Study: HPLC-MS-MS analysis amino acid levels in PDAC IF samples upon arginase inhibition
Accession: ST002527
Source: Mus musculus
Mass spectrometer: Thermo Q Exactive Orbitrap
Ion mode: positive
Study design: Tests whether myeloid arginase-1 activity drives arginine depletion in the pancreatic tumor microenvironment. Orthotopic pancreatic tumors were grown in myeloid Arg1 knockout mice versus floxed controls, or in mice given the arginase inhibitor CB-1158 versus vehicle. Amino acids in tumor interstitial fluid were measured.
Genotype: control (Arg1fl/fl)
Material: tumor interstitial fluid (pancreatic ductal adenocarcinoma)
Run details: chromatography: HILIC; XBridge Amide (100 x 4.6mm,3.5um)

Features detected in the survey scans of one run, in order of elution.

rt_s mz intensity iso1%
439 218.1862 2.2e5 -
439 246.2060 1.8e5 -
439 262.2010 1.8e5 -
439 365.0015 1.8e5 -
439 132.0811 1.5e5 -
439 303.0650 1.4e5 -
439 346.3307 1.2e5 -
439 243.2177 1.1e5 -
439 159.0276 9.7e4 -
439 326.1452 9.2e4 -
439 380.9757 8.5e4 -
439 277.1326 8.0e4 -
439 427.0759 7.1e4 -
439 385.3164 6.7e4 -
439 400.1818 6.1e4 -
439 184.1807 5.4e4 -
439 170.1174 5.3e4 -
439 198.0951 4.9e4 -
439 202.1074 4.3e4 -
440 130.0651 5.8e5 -
440 111.0810 5.3e5 -
440 146.0599 3.7e5 -
440 118.0650 3.2e5 -
440 144.0806 3.1e5 -
440 159.0916 2.7e5 -
440 278.1708 2.1e5 -
440 274.0813 1.8e5 -
440 206.0943 1.7e5 -
440 177.1018 1.7e5 -
440 264.0542 1.5e5 -
440 170.0601 7.9e4 -
440 197.9602 7.9e4 -
440 107.0490 7.1e4 -
440 213.1231 5.9e4 -
440 204.1229 4.5e4 -
440 112.0755 4.0e4 -
441 169.0843 5.7e5 -
441 178.1176 3.9e5 -
441 229.1543 3.3e5 11
441 174.1067 2.8e5 -
441 158.0898 2.6e5 -
441 140.0793 2.5e5 -
441 131.0493 2.4e5 -
441 167.0835 2.3e5 -
441 243.0529 2.2e5 -
441 149.0596 2.1e5 -
441 209.1018 2.0e5 -
441 152.1075 1.9e5 -
441 128.1075 1.9e5 -
441 114.0725 1.6e5 -
441 82.9448 1.6e5 -
441 190.0861 1.6e5 -
441 103.0542 1.5e5 -
441 265.0347 1.3e5 -
441 231.0836 1.3e5 -
441 177.1197 1.2e5 -
441 226.1281 1.2e5 -
441 247.0576 9.6e4 -
441 123.1168 8.5e4 -
441 153.0405 7.2e4 -
441 244.1905 6.3e4 -
441 153.0657 6.1e4 -
441 133.1171 6.0e4 -
441 172.1330 4.9e4 -
441 225.1889 4.7e4 -
441 287.1251 4.2e4 -
443 180.1453 7.6e5 -
443 242.0997 5.7e5 -
443 258.0736 3.8e5 -
443 190.9962 3.8e5 -
443 207.1124 3.3e5 -
443 139.1111 2.8e5 -
443 418.2048 1.8e5 -
443 236.0510 1.6e5 -
443 170.0811 1.3e5 -
443 408.1774 1.3e5 -
443 76.0392 1.3e5 -
443 249.0609 9.9e4 -
443 210.0498 9.4e4 -
443 226.0239 9.3e4 -
443 174.1125 6.7e4 -
444 192.0653 4.1e5 -
444 80.9478 4.0e5 -
444 140.1252 3.6e5 -
444 98.9186 2.9e5 -
444 114.8927 2.8e5 -
444 175.0227 1.6e5 -
444 175.0014 1.5e5 -
444 317.2180 1.4e5 -
444 139.0996 1.3e5 -
444 228.1955 1.3e5 -
444 139.0625 1.3e5 -
444 132.8122 1.1e5 -
444 139.1366 1.1e5 -
444 131.3969 1.0e5 -
444 259.1650 9.4e4 -
444 217.1180 9.3e4 -
444 279.1336 9.1e4 -
444 412.1400 8.8e4 -
444 121.9743 7.9e4 -
